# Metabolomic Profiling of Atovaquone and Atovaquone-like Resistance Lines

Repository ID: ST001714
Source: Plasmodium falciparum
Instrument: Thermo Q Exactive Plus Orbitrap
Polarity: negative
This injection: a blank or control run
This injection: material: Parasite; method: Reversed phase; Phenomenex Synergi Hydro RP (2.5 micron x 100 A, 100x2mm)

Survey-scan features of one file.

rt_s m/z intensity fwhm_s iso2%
1020 568.434 6.0e4 8 -
1020 322.164 5.8e4 9 -
1020 470.324 5.5e4 9 -
1020 429.278 1.3e5 8 -
1020 511.339 6.7e4 8 -
1022 512.371 8.5e4 9 -
1022 471.308 5.5e4 9 -
1022 341.161 7.7e4 15 -
1022 496.303 6.7e4 7 -
1024 339.302 3.8e5 13 -
1024 375.279 3.7e5 12 32
1024 385.308 3.5e5 12 -
1024 260.150 1.9e5 21 -
1024 427.354 1.1e5 14 -
1024 402.298 1.0e5 13 -
1027 339.145 1.5e5 7 -
1027 275.186 1.1e5 7 -
1027 419.340 3.6e5 5 -
1027 369.276 2.7e5 8 -
1027 255.172 2.2e5 9 -
1027 252.161 2.0e5 9 -
1027 368.292 1.6e5 7 -
1027 289.213 1.3e5 18 -
1027 301.213 1.3e5 13 -
1027 510.428 1.2e5 7 -
1027 337.250 1.0e5 8 -
1027 269.187 8.4e4 10 -
1027 313.214 8.0e4 19 -
1027 257.187 7.0e4 15 -
1027 383.292 6.6e4 22 -
1027 337.286 6.0e4 10 -
1028 563.454 1.2e5 7 -
1028 411.287 7.0e4 6 -
1029 464.313 7.2e4 8 -
1030 261.134 1.0e5 10 -
1030 415.299 7.4e4 9 -
1030 311.150 6.3e4 8 -
1030 485.200 1.1e5 8 36
1031 629.315 1.2e5 6 36
1031 435.284 7.8e4 9 -
1031 360.165 6.1e4 7 -
1031 406.308 6.0e4 11 -
1031 530.173 4.1e5 6 33
1031 555.053 1.7e5 5 -
1031 573.042 1.4e5 5 75
1031 488.163 1.4e5 8 35
1031 338.022 9.9e4 8 -
1031 576.288 8.2e4 7 33
1031 572.221 5.5e4 7 39
1032 279.018 3.6e5 7 -
1032 343.260 2.2e5 10 -
1032 615.336 9.5e4 7 -
1032 439.033 8.0e4 7 34
1032 459.306 7.3e4 20 -
1032 259.119 7.0e4 8 -
1032 343.014 6.0e4 6 -
1034 314.198 1.7e5 13 -
1034 302.234 1.2e5 11 -
1034 282.171 3.5e5 12 -
1034 379.297 1.5e5 9 -
1036 356.208 1.8e5 9 -
1036 374.291 6.5e4 10 -
1036 256.119 5.9e4 9 -
1036 332.262 4.1e5 7 9
1036 275.205 2.5e5 9 -
1036 352.247 2.4e5 7 -
1036 429.370 2.0e5 8 -
1036 266.213 1.7e5 8 -
1036 376.269 1.6e5 7 -
1036 260.187 1.3e5 24 -
1036 485.433 1.3e5 6 -
1036 338.270 1.2e5 8 -
1036 377.294 1.1e5 8 24
1036 284.259 1.1e5 10 -
1036 411.323 1.0e5 9 -
1036 387.323 8.4e4 10 -
1036 453.443 6.2e4 9 -
1036 250.158 6.1e4 10 -
1036 328.250 5.9e4 13 -
1036 283.174 5.7e4 13 -
1036 265.127 5.6e4 38 -
1037 428.313 3.9e5 8 -
1037 310.239 9.2e4 11 -
1037 331.265 8.6e4 8 -
1037 480.417 8.3e4 7 -
1037 375.272 7.9e4 6 -
1037 427.318 6.8e4 20 -
1039 277.192 9.7e4 6 -
1039 457.402 8.1e4 9 -
1039 356.281 6.7e4 24 -
1040 357.240 5.9e4 17 -
1040 282.244 2.2e5 7 -
1040 299.198 1.2e5 7 -
1040 321.154 7.4e4 5 -
1040 425.303 6.7e4 10 -
1041 302.161 9.4e4 7 -
1041 355.140 5.5e4 6 -
1042 279.208 7.8e4 9 -
1042 278.116 1.4e5 8 35
1042 316.177 7.7e4 35 -
